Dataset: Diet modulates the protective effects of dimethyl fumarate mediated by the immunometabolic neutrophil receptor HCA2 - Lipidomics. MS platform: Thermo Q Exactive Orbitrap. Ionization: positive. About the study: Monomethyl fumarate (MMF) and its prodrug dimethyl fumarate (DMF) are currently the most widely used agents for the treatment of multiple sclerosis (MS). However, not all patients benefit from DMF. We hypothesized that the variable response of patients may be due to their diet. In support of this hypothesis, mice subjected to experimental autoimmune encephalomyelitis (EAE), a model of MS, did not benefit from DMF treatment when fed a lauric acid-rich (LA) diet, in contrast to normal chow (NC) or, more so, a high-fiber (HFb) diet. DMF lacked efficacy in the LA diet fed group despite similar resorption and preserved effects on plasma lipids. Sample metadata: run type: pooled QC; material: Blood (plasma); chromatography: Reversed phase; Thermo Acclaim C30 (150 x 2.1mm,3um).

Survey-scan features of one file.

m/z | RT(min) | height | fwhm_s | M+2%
799.6044 | 11.34 | 5.2e6 | 17 | -
882.6041 | 11.34 | 3.4e6 | 13 | -
1628.1684 | 11.34 | 2.7e6 | 13 | -
790.5320 | 11.34 | 2.7e6 | 13 | -
637.5539 | 11.34 | 2.7e6 | 17 | -
1651.1679 | 11.34 | 2.6e6 | 10 | 61
1629.6712 | 11.34 | 2.3e6 | 13 | -
1597.6486 | 11.34 | 2.2e6 | 10 | -
1606.1998 | 11.34 | 1.9e6 | 49 | -
809.6477 | 11.40 | 1.1e7 | 16 | -
605.5504 | 11.40 | 9.8e6 | 17 | -
824.5575 | 11.40 | 4.2e6 | 23 | -
1662.1631 | 11.40 | 3.4e6 | 16 | 62
809.0852 | 11.40 | 2.9e6 | 16 | -
1235.3751 | 11.40 | 2.5e6 | 16 | -
1468.8886 | 11.40 | 2.0e6 | 11 | -
1630.6546 | 11.40 | 1.6e6 | 13 | -
1600.1195 | 11.40 | 1.6e6 | 20 | -
1213.3759 | 11.40 | 1.5e6 | 16 | -
1637.1611 | 11.40 | 1.4e6 | 13 | -
735.5698 | 11.40 | 1.2e6 | 20 | -
1188.8778 | 11.40 | 1.1e6 | 13 | -
853.6089 | 11.40 | 1.1e6 | 11 | -
1269.8712 | 11.40 | 1.0e6 | 13 | -
1592.1625 | 11.40 | 9.5e5 | 13 | -
1476.1134 | 11.40 | 8.7e5 | 13 | -
1731.1539 | 11.40 | 7.1e5 | 13 | -
832.5811 | 11.46 | 9.5e6 | 20 | -
1569.1678 | 11.46 | 2.2e6 | 23 | -
806.5684 | 11.46 | 1.7e6 | 72 | -
827.5885 | 11.46 | 1.4e6 | 14 | -
845.6509 | 11.46 | 9.8e5 | 13 | -
782.5702 | 11.52 | 7.1e6 | 61 | -
944.5582 | 11.52 | 2.1e6 | 13 | -
870.6602 | 11.52 | 1.6e6 | 13 | -
771.6411 | 11.52 | 1.4e6 | 14 | -
900.5730 | 11.52 | 1.2e6 | 14 | -
748.5861 | 11.56 | 1.0e7 | 16 | -
835.6669 | 11.56 | 3.9e6 | 16 | -
745.6232 | 11.56 | 3.6e6 | 16 | -
780.5503 | 11.56 | 8.1e5 | 14 | -
770.6065 | 11.63 | 9.2e6 | 19 | -
1644.1914 | 11.63 | 8.3e6 | 13 | -
926.5856 | 11.63 | 7.2e6 | 29 | -
1530.1467 | 11.63 | 4.2e6 | 12 | -
766.5362 | 11.63 | 4.2e6 | 16 | -
846.6356 | 11.63 | 3.3e6 | 16 | -
844.6181 | 11.63 | 3.3e6 | 20 | -
884.6151 | 11.63 | 1.8e6 | 12 | -
684.5582 | 11.63 | 1.8e6 | 29 | -
1442.8716 | 11.63 | 1.4e6 | 12 | -
766.5728 | 11.63 | 1.2e6 | 26 | -
807.5729 | 11.63 | 1.0e6 | 63 | -
943.5740 | 11.63 | 8.0e5 | 27 | -
1694.2064 | 11.68 | 8.3e6 | 17 | -
1580.1602 | 11.68 | 8.0e6 | 13 | 55
1556.1622 | 11.68 | 6.4e6 | 13 | 53
796.5838 | 11.68 | 5.5e6 | 29 | -
982.6885 | 11.68 | 3.5e6 | 13 | -
752.5596 | 11.68 | 3.4e6 | 16 | -
1264.4036 | 11.68 | 3.2e6 | 17 | -
1602.1389 | 11.68 | 3.1e6 | 10 | -
1632.2194 | 11.68 | 2.8e6 | 17 | -
1239.3943 | 11.68 | 2.5e6 | 20 | -
1697.2203 | 11.68 | 2.5e6 | 13 | -
874.5717 | 11.68 | 2.4e6 | 20 | -
1578.1439 | 11.68 | 2.3e6 | 13 | -
1645.7020 | 11.68 | 1.9e6 | 17 | -
1682.2125 | 11.68 | 1.9e6 | 13 | -
1227.3936 | 11.68 | 1.7e6 | 33 | -
1277.9059 | 11.68 | 1.4e6 | 13 | -
1679.1920 | 11.68 | 1.4e6 | 17 | -
1668.1890 | 11.68 | 1.4e6 | 20 | -
1655.2093 | 11.68 | 1.4e6 | 20 | -
1712.1800 | 11.68 | 1.3e6 | 17 | -
1637.6902 | 11.68 | 1.2e6 | 17 | -
1762.1904 | 11.68 | 1.0e6 | 13 | -
1221.3946 | 11.68 | 9.4e5 | 26 | -
1625.6916 | 11.68 | 8.8e5 | 19 | -
1700.1770 | 11.68 | 8.2e5 | 23 | -
994.5726 | 11.68 | 7.3e5 | 27 | -
1586.2120 | 11.72 | 5.7e6 | 17 | -
1252.4018 | 11.72 | 5.3e6 | 17 | -
1610.2189 | 11.72 | 5.0e6 | 17 | 49
1670.7094 | 11.72 | 4.5e6 | 13 | -
1658.2122 | 11.72 | 4.3e6 | 13 | 88
1658.7071 | 11.72 | 3.3e6 | 17 | -
837.7021 | 11.72 | 3.1e6 | 13 | -
2482.8144 | 11.72 | 2.4e6 | 10 | -
2076.5105 | 11.72 | 2.1e6 | 13 | -
2078.0118 | 11.72 | 2.1e6 | 13 | -
1738.1948 | 11.72 | 2.0e6 | 17 | 59
1635.2239 | 11.72 | 2.0e6 | 23 | -
2064.0069 | 11.72 | 1.9e6 | 13 | -
1633.7050 | 11.72 | 1.6e6 | 13 | -
2041.9821 | 11.72 | 1.6e6 | 13 | -
1692.1929 | 11.72 | 1.5e6 | 19 | -
1661.2286 | 11.72 | 1.4e6 | 13 | -
1692.7022 | 11.72 | 1.4e6 | 17 | -
1688.1809 | 11.72 | 1.4e6 | 23 | 56
2051.5012 | 11.72 | 1.4e6 | 13 | -
836.1103 | 11.72 | 1.3e6 | 17 | -
1286.3956 | 11.72 | 1.2e6 | 17 | -
1680.6993 | 11.72 | 1.0e6 | 16 | -
1612.6824 | 11.72 | 9.6e5 | 23 | -
1642.1821 | 11.72 | 9.4e5 | 23 | -
1233.4007 | 11.72 | 8.8e5 | 17 | -
2040.4930 | 11.72 | 8.7e5 | 17 | -
1727.1984 | 11.72 | 8.1e5 | 17 | -
1621.6925 | 11.72 | 7.5e5 | 17 | -
812.5553 | 11.79 | 7.2e6 | 17 | -
1588.1613 | 11.79 | 4.8e6 | 11 | 62
797.6549 | 11.79 | 4.6e6 | 13 | -
812.7198 | 11.79 | 3.1e6 | 19 | -
1608.2041 | 11.79 | 2.5e6 | 23 | -
842.6015 | 11.79 | 1.7e6 | 27 | -
1705.1996 | 11.79 | 1.6e6 | 13 | -
1615.1814 | 11.79 | 1.4e6 | 16 | -
1640.1899 | 11.79 | 1.3e6 | 23 | -
1641.6919 | 11.79 | 1.2e6 | 16 | -
835.0998 | 11.79 | 1.2e6 | 23 | -
824.1092 | 11.79 | 1.2e6 | 13 | -
847.0969 | 11.79 | 1.1e6 | 19 | -
1261.3857 | 11.79 | 6.7e5 | 23 | -
850.5711 | 11.84 | 2.5e6 | 31 | -
1629.1958 | 11.84 | 1.5e6 | 23 | -
1274.8975 | 11.84 | 1.2e6 | 19 | -
1607.2185 | 11.84 | 1.2e6 | 20 | -
799.5461 | 11.84 | 9.4e5 | 13 | -
816.5875 | 11.90 | 3.0e6 | 19 | -
791.6142 | 11.90 | 2.6e6 | 25 | -
613.5558 | 11.90 | 2.3e6 | 13 | -
1554.1834 | 11.90 | 1.8e6 | 13 | -
1532.2006 | 11.90 | 1.7e6 | 16 | 59
919.5760 | 11.90 | 1.6e6 | 26 | -
829.6037 | 11.90 | 7.7e5 | 13 | -
1207.3982 | 11.90 | 7.3e5 | 15 | -
864.5731 | 11.90 | 7.2e5 | 38 | -
764.6172 | 11.90 | 7.0e5 | 13 | -
1219.9007 | 11.90 | 7.0e5 | 15 | -
1194.3901 | 11.90 | 5.5e5 | 13 | -
742.5732 | 11.95 | 7.9e6 | 22 | -
1558.2157 | 11.95 | 3.2e6 | 13 | 47
1580.1983 | 11.95 | 2.7e6 | 15 | 67
1636.2301 | 11.95 | 2.0e6 | 38 | -
848.6522 | 11.95 | 1.2e6 | 18 | -
1038.5615 | 11.95 | 1.1e6 | 20 | -
893.5596 | 11.95 | 9.9e5 | 19 | -
1604.1983 | 11.95 | 9.9e5 | 13 | -
892.5570 | 11.95 | 9.8e5 | 18 | -
1638.2329 | 11.95 | 9.4e5 | 12 | -
1578.1784 | 11.95 | 7.3e5 | 13 | -
970.5737 | 12.01 | 1.8e6 | 33 | -
771.6392 | 12.01 | 1.2e6 | 16 | -
1468.8919 | 12.01 | 8.5e5 | 14 | -
828.6302 | 12.01 | 7.1e5 | 12 | -
873.6568 | 12.01 | 6.9e5 | 15 | -
900.5715 | 12.01 | 5.8e5 | 25 | -
1246.9068 | 12.01 | 5.6e5 | 12 | -
754.6169 | 12.01 | 4.2e5 | 51 | -
664.4579 | 12.01 | 3.2e5 | 45 | -
846.5982 | 12.06 | 1.1e7 | 19 | -
914.5859 | 12.06 | 2.1e6 | 22 | -
754.5747 | 12.06 | 1.1e6 | 14 | -
1106.5508 | 12.06 | 5.1e5 | 22 | -
982.5744 | 12.06 | 3.9e5 | 16 | -
1490.8744 | 12.06 | 3.8e5 | 19 | -
1309.0638 | 12.06 | 3.8e5 | 10 | -
904.5599 | 12.06 | 3.5e5 | 13 | -
756.5546 | 12.06 | 3.4e5 | 48 | -
931.5784 | 12.06 | 3.2e5 | 13 | -
883.6683 | 12.06 | 3.0e5 | 13 | -
1012.5468 | 12.06 | 2.5e5 | 16 | -
780.5517 | 12.10 | 8.1e5 | 51 | -
1375.0753 | 12.10 | 6.1e5 | 16 | -
861.6849 | 12.10 | 5.2e5 | 16 | -
827.6649 | 12.10 | 4.2e5 | 13 | -
794.5705 | 12.15 | 4.1e6 | 13 | -
563.4652 | 12.15 | 1.9e6 | 16 | -
653.5508 | 12.15 | 1.0e6 | 16 | -
732.5536 | 12.15 | 4.3e5 | 39 | -
804.5913 | 12.15 | 3.8e5 | 13 | -
639.4967 | 12.18 | 3.7e6 | 13 | 10
631.5667 | 12.18 | 2.9e6 | 16 | -
691.5282 | 12.18 | 2.6e6 | 13 | -
702.5446 | 12.18 | 1.9e6 | 13 | -
908.6238 | 12.18 | 1.1e6 | 13 | -
913.5777 | 12.18 | 8.8e5 | 13 | -
634.5410 | 12.18 | 8.6e5 | 17 | -
686.5728 | 12.18 | 8.1e5 | 13 | -
816.5509 | 12.18 | 8.0e5 | 10 | -
935.5624 | 12.18 | 5.9e5 | 13 | -
669.5459 | 12.18 | 5.7e5 | 10 | -
1401.0910 | 12.18 | 5.6e5 | 24 | -
804.5518 | 12.18 | 4.9e5 | 25 | -
617.5149 | 12.18 | 4.9e5 | 10 | -
838.5347 | 12.18 | 4.5e5 | 10 | -
1335.0815 | 12.18 | 3.8e5 | 13 | -
746.5142 | 12.18 | 3.4e5 | 10 | -
599.5041 | 12.18 | 3.4e5 | 13 | -
